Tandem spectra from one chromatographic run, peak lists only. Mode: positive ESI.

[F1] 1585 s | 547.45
strong (>30%): 529.5108 528.4385 236.2216
medium (5-30%): 530.4681 437.3044 436.4333 397.2695 396.2491 382.1813 368.2988 290.2228 237.1569 199.2200
weak (<5%): 398.4271 385.3863 291.2507 197.0686 169.0240

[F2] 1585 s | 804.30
strong (>30%): 787.3212 561.4401 559.3118 546.4767 543.4830 529.4545 528.3858 511.2996 494.4283 492.4211 285.2925 259.1186
medium (5-30%): 769.4141 591.3314 547.5102 476.3544 474.3542 333.2949

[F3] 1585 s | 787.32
strong (>30%): 561.5099
medium (5-30%): 769.5320 559.3850 543.5876 511.3240 285.1909 259.2619 241.2065
weak (<5%): 780.7297 768.3293 751.4423 733.4664 585.3301 485.2749 451.3971 334.4117 333.3062 295.2682

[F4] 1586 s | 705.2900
strong (>30%): 617.3536 335.0521 291.3079
medium (5-30%): 661.2889 579.1786 573.3963 529.2939 379.0844 353.1066 343.2004 317.1834 309.1163 299.2908 289.3432 279.0872 265.1529 247.1558 235.1328

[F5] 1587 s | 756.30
strong (>30%): 511.2551 495.4861 285.2545
medium (5-30%): 721.4434 513.0334 437.3007
weak (<5%): 303.0950

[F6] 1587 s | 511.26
strong (>30%): 285.2899 229.1460 211.1686
medium (5-30%): 327.2220 265.1048 190.9529
weak (<5%): 493.4695 475.3200 369.3441 208.9624

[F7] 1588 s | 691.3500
strong (>30%): 579.3631 321.1688 277.2689
medium (5-30%): 647.3922 603.3408 559.3770 427.3265 364.9603 352.9625 343.3318 309.1669 305.1632 303.1690 299.1760 279.2109 265.0779 233.2101 221.0762

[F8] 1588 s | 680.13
strong (>30%): 661.4243
medium (5-30%): 662.3931 660.8170 623.3506 619.2780
weak (<5%): 678.4562 664.5777 663.4664 650.6937 647.3325 634.4738 622.5282 618.1915 597.5651 596.5371 573.4979 335.0592 291.2490

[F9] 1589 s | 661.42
strong (>30%): 605.3860 573.3909 549.2663 291.2231
medium (5-30%): 643.5876 618.3961 617.5046 606.6008 559.5775 550.5215 545.0973 535.4476 478.9993 449.2378 397.2510 334.9930 317.1351 305.1409

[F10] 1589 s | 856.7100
strong (>30%): 547.5145 546.4179 528.4379
medium (5-30%): 747.5392 746.5422 707.5911 706.5332 692.6119 631.5732 614.4641 600.4526 529.4761
weak (<5%): 693.4970 678.4186 629.5540 586.5198 518.5182 478.4077

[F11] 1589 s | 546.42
strong (>30%): 528.5114 236.2141
medium (5-30%): 529.5334 437.2863 396.4262 382.1828 368.2983 291.1198 290.2169 237.1433
weak (<5%): 476.5590 436.2556 332.3008 213.0292 199.1863 183.0728 169.1433 162.0706

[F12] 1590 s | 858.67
strong (>30%): 548.4188 547.4309 546.4266 529.4108 528.3931
medium (5-30%): 747.6047 746.7418 708.5821 707.5069 706.5403 693.6854 692.5543 632.4524 631.4792 615.4565 601.4606 600.4589 530.4534

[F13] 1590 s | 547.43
strong (>30%): 528.4125 236.1599
medium (5-30%): 530.4088 529.4777 476.4829 438.4780 437.5289 436.4601 398.3613 397.3589 396.3710 290.1732 237.2169 215.0606
weak (<5%): 425.4524 382.3624 210.0783 181.1515

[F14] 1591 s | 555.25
strong (>30%): 329.1536 270.9764
medium (5-30%): 345.0532 327.1234 289.0567 287.0565 273.1495 228.9748 198.9743
weak (<5%): 252.8467 240.9741 189.0789 182.8188 168.8473

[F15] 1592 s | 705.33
strong (>30%): 661.4969 617.4045 579.2452 334.9821 291.2852
medium (5-30%): 573.5317 491.2091 485.4300 397.0896 353.2001 343.2570 309.1104 299.2699 279.2585 265.2148 255.1896 235.1326 221.0210

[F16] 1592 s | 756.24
strong (>30%): 511.2401 495.4764 285.2393
medium (5-30%): 721.4092 513.0850 437.2191
weak (<5%): 512.4754 303.0829

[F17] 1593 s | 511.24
strong (>30%): 285.2167 229.1979 211.1431
medium (5-30%): 493.3666 327.3359 265.0786 191.0656
weak (<5%): 475.2782 369.2110 208.8991 183.1070

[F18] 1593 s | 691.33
strong (>30%): 647.2940 603.4305 579.2463 321.2020 277.2516
medium (5-30%): 559.2859 455.2941 353.2765 309.1675 303.0789 299.2559 279.2035 275.2472 265.1754 235.0687 233.2119 221.0314 191.0715

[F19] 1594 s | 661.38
strong (>30%): 605.4241 291.2181
medium (5-30%): 618.5154 617.2477 573.2567 549.3207 545.0886 535.3063 484.8671 447.5043 353.2127 317.2390 315.2427 273.2476 261.2161 246.9884 221.2237 217.1443

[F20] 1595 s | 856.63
strong (>30%): 547.5242 546.3867 528.4333
medium (5-30%): 746.5431 707.5390 706.4665 692.4169 614.2641 600.4383 529.4659
weak (<5%): 786.5933 778.7919 747.6506 693.5579 678.5009 631.4736 629.5251 478.3973

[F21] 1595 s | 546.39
strong (>30%): 528.3632 236.0685
medium (5-30%): 529.3754 476.4178 468.3061 436.3222 425.4801 398.3595 396.3058 290.3252 237.1920 223.1125
weak (<5%): 410.2049 397.1717 370.3732 183.1364 180.9603 169.1926

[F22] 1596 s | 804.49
strong (>30%): 787.3693 591.3933 561.4750 546.4147 528.4423 511.3289 494.3764 285.3481
medium (5-30%): 769.4771 559.2382 547.4250 543.4427 529.4979 492.3557 476.3844 333.3588 259.2244 241.2408

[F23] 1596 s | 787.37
strong (>30%): 561.4634 259.2222
medium (5-30%): 769.4515 758.7661 591.2504 559.3492 543.5093 511.2105 333.3327 285.2227 283.3353
weak (<5%): 773.5639 734.7411 733.4053 715.7656 660.6281 549.1219 284.1165

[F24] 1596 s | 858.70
strong (>30%): 547.4507 546.4281 529.4761 528.4893
medium (5-30%): 748.5850 747.6036 707.6209 706.7636 693.5529 631.4489 601.4544 600.4398 549.4788 548.4684 530.4099 478.1710
weak (<5%): 708.5035 692.5174

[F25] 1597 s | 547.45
strong (>30%): 529.4185 528.5012 237.2167 236.0947
medium (5-30%): 530.5447 477.5668 438.3422 437.5132 436.4381 426.2921 422.2830 399.4125 397.4069 396.3919 383.2371 290.1895 269.1425 238.1640

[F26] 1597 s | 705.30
strong (>30%): 661.2654 335.2440 291.2241
medium (5-30%): 617.3824 579.3419 573.5411 529.4169 353.2163 343.2286 317.3407 309.2228 305.2112 299.1835 289.3132 265.1774 247.0801 235.0219 220.9104

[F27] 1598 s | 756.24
strong (>30%): 511.2642 495.4313 285.2505
medium (5-30%): 721.4638 513.0997 437.2954
weak (<5%): 512.3679 303.1552

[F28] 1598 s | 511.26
strong (>30%): 285.1654 229.1094 211.0763
medium (5-30%): 475.3040 327.3278 265.0184 209.0629 190.9896
weak (<5%): 493.2673 369.2187

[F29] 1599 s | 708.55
strong (>30%): 691.3617 663.3386
medium (5-30%): 692.3865 277.1680
weak (<5%): 647.2875 607.4481 603.3834 579.4298 353.2346 321.3223 309.1888 265.0907

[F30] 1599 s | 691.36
strong (>30%): 647.4724 603.3652 579.2120 353.1098 321.2007 299.2504 277.2094
medium (5-30%): 559.4319 387.3005 315.1180 309.0854 305.3076 303.2230 279.1843 265.1324 235.1593 233.1005 220.9948

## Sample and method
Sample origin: Pelagomonas sp.
Instrument: LTQ XL
Preparation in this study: Total lipid extracts of phytoplankton cultures analysed by LC-MS on an LTQ XL in positive ion mode.
Strain: CCMP1756
Method: LTQ XL, positive mode
Medium: iron-free medium
Extract: total lipid extract
Project: Eukaryotic marine phytoplankton cultures total lipid extracts positive mode
Keywords: intact polar lipids, eukaryotic marine phytoplankton, phytoplankton cultures, lipids
